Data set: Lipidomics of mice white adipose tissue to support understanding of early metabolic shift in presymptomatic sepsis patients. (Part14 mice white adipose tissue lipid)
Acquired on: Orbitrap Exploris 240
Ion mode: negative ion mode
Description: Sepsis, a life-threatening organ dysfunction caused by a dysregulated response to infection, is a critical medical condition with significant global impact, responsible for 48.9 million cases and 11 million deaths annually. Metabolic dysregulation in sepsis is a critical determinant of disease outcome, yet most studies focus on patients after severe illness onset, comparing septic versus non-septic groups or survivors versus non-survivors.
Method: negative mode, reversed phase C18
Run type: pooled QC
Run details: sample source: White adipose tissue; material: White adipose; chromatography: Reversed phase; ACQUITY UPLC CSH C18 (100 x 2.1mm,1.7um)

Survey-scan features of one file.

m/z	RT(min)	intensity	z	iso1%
220.814	0.55	6.8e6	-	-
218.817	0.55	6.7e6	-	-
298.943	0.59	1.1e7	1	4
328.995	0.62	7.2e6	1	11
223.028	0.64	1.2e7	-	-
281.010	0.65	5.3e6	-	-
357.007	0.65	4.7e6	1	21
385.021	0.71	1.2e7	1	25
403.946	0.71	9.4e6	1	27
413.974	0.71	4.8e6	1	28
297.047	0.73	1.6e7	-	-
298.047	0.73	3.8e6	-	-
223.028	0.75	1.5e7	-	-
383.982	0.75	1.1e7	1	27
532.038	0.76	1.7e7	1	44
225.008	0.76	1.6e7	-	-
239.060	0.76	5.0e6	-	-
608.036	0.76	4.4e6	1	57
355.028	0.77	2.5e7	1	19
373.953	0.77	1.2e7	1	21
431.027	0.77	5.0e6	1	27
578.043	0.80	4.2e6	-	-
401.034	0.81	2.0e7	1	20
371.066	0.81	1.0e7	1	29
624.049	0.83	1.1e7	1	46
595.095	0.83	1.1e7	1	44
614.020	0.83	7.6e6	1	51
477.964	0.85	5.5e6	1	37
299.026	0.87	1.2e7	-	-
459.040	0.87	6.2e6	1	34
652.062	0.87	5.5e6	1	53
429.047	0.89	2.7e7	1	27
447.972	0.89	1.7e7	1	30
458.001	0.89	1.3e7	1	32
680.075	0.89	1.1e7	1	67
437.943	0.89	6.1e6	1	28
223.028	0.98	5.0e6	-	-
489.014	1.00	4.7e6	1	36
313.078	1.01	1.7e7	1	20
681.076	1.01	3.9e6	1	67
523.969	1.04	4.1e6	1	33
832.070	1.05	1.9e7	1	78
505.045	1.05	1.8e7	1	35
425.053	1.05	8.2e6	1	32
803.116	1.05	6.4e6	1	65
868.047	1.05	4.6e6	-	-
869.047	1.05	4.4e6	-	-
449.043	1.05	4.2e6	1	40
870.045	1.05	4.2e6	1	57
513.941	1.05	4.2e6	1	33
389.076	1.07	1.5e8	1	32
435.082	1.07	7.9e7	1	36
830.091	1.07	8.8e6	1	79
202.079	1.07	6.7e6	1	9
373.045	1.08	1.0e7	1	29
532.019	1.10	1.2e7	1	40
828.113	1.10	9.9e6	1	69
503.066	1.11	2.7e7	1	37
419.050	1.11	4.2e6	1	31
521.991	1.12	1.4e7	1	39
511.962	1.12	6.0e6	1	37
533.058	1.35	1.2e7	1	40
551.983	1.35	8.3e6	1	44
980.108	1.35	7.1e6	1	86
375.041	1.35	6.0e6	-	-
562.012	1.35	5.3e6	1	49
499.072	1.35	5.0e6	1	40
587.960	1.35	4.6e6	1	37
540.330	1.35	4.3e6	1	28
532.020	1.36	3.7e6	1	36
503.066	1.37	8.5e6	1	37
521.991	1.37	5.9e6	-	-
563.033	1.38	8.4e6	1	41
581.957	1.38	6.7e6	1	47
591.986	1.38	4.0e6	1	47
297.047	1.39	1.2e7	-	-
447.064	1.40	1.4e7	1	36
225.008	1.40	1.1e7	-	-
577.085	1.41	3.4e7	1	44
373.045	1.42	1.1e8	1	30
223.028	1.42	6.8e7	-	-
239.060	1.42	6.2e7	-	-
976.150	1.42	1.2e7	1	94
240.059	1.42	9.0e6	1	10
224.027	1.42	8.8e6	1	9
225.025	1.42	6.7e6	-	-
241.056	1.42	6.4e6	-	-
202.079	1.42	5.4e6	1	12
463.095	1.44	2.3e7	1	38
509.100	1.44	1.2e7	1	43
579.063	1.44	7.3e6	1	48
579.085	1.47	7.8e6	-	-
585.981	1.47	7.2e6	1	48
596.010	1.48	1.3e7	1	47
606.038	1.48	9.7e6	1	44
449.043	1.57	4.7e6	1	37
493.069	1.57	3.8e6	1	42
655.061	1.58	5.3e6	1	47
567.088	1.69	8.0e6	1	48
683.057	1.69	5.8e6	1	48
636.031	1.75	4.0e6	1	38
606.038	1.77	3.9e6	1	48
596.009	1.79	6.0e6	1	45
473.073	1.81	6.1e6	1	34
626.002	1.83	4.9e6	1	50
607.077	1.83	4.6e6	1	49
447.064	1.86	8.5e6	1	39
299.026	1.87	7.5e6	-	-
652.104	1.98	1.4e7	-	-
299.026	1.98	7.4e6	-	-
661.997	1.98	6.9e6	1	46
371.066	1.98	4.9e6	1	27
239.060	2.01	2.0e8	-	-
223.028	2.01	1.2e8	-	-
313.078	2.01	9.1e7	1	22
581.140	2.01	4.0e7	1	51
240.059	2.01	2.8e7	1	8
651.104	2.01	2.7e7	-	-
241.056	2.01	2.1e7	-	-
224.027	2.01	1.6e7	1	10
297.047	2.01	1.4e7	-	-
225.025	2.01	1.2e7	-	-
653.102	2.01	9.9e6	1	36
1124.187	2.01	9.5e6	1	102
659.999	2.01	7.2e6	1	49
202.079	2.01	5.2e6	1	12
1162.162	2.01	4.5e6	1	75
571.111	2.04	3.8e6	-	-
680.057	2.06	6.9e6	1	54
523.062	2.07	1.3e7	1	43
670.028	2.10	9.3e6	1	54
671.099	2.16	4.8e6	1	64
595.101	2.17	7.4e6	1	57
371.066	2.18	9.9e6	1	31
667.533	2.19	2.1e7	1	40
666.536	2.19	4.7e6	-	-
567.088	2.23	1.7e8	1	51
521.082	2.23	4.8e7	1	44
1043.172	2.23	5.1e6	1	89
454.134	2.23	3.8e6	1	25
507.121	2.24	1.1e7	1	39
557.059	2.24	8.3e6	1	46
299.026	2.24	8.2e6	-	-
635.075	2.24	6.7e6	1	47
671.099	2.28	4.0e7	1	63
447.064	2.30	1.9e7	1	38
653.080	2.30	4.7e6	1	52
651.105	2.30	4.4e6	1	52
672.006	2.30	4.2e6	1	54
577.085	2.34	2.3e7	1	47
596.009	2.34	1.0e7	1	50
585.980	2.34	9.4e6	1	49
575.110	2.34	5.0e6	-	-
589.975	2.34	3.9e6	-	-
202.079	2.35	2.4e7	1	13
497.093	2.35	1.8e7	1	39
976.149	2.35	8.4e6	1	98
461.116	2.36	1.5e9	1	43
507.121	2.36	6.9e8	1	44
465.111	2.36	3.7e7	1	25
923.238	2.36	2.7e7	1	87
371.065	2.36	6.5e6	1	22
417.072	2.37	6.7e6	1	38
203.087	2.37	6.6e6	-	-
606.038	2.38	4.2e6	1	48
567.088	2.42	1.6e7	1	44
671.099	2.43	8.7e7	1	61
717.105	2.43	5.3e7	1	57
389.076	2.43	1.8e7	1	29
707.075	2.43	5.2e6	1	60
731.066	2.43	3.9e6	1	59
445.084	2.44	5.4e6	1	34
373.045	2.44	4.8e6	1	28
785.092	2.44	4.3e6	1	68
607.059	2.60	4.7e6	1	44
671.099	2.68	7.6e6	1	63
670.028	2.81	6.1e6	1	55
651.104	2.81	5.1e6	1	53
727.121	2.89	8.2e6	-	-
744.047	2.89	6.7e6	1	65
734.018	2.89	5.7e6	1	60
725.122	2.90	1.9e7	-	-
1273.225	2.91	7.6e6	-	-
1310.200	2.91	4.6e6	-	-
1275.224	2.92	5.6e6	-	-
645.130	2.93	7.2e6	1	60
313.078	2.94	4.0e8	1	26
655.159	2.94	1.8e8	1	62
239.060	2.94	7.4e7	-	-
297.047	2.94	3.7e7	-	-
223.028	2.94	3.7e7	-	-
387.097	2.94	3.0e7	1	32
202.079	2.94	1.0e7	1	11
240.058	2.94	8.7e6	1	8
298.047	2.94	7.5e6	-	-
224.027	2.94	4.7e6	1	8
299.043	2.94	4.2e6	1	17
1272.225	2.95	8.1e6	-	-
1274.225	2.95	7.6e6	-	-
241.056	2.95	7.3e6	-	-
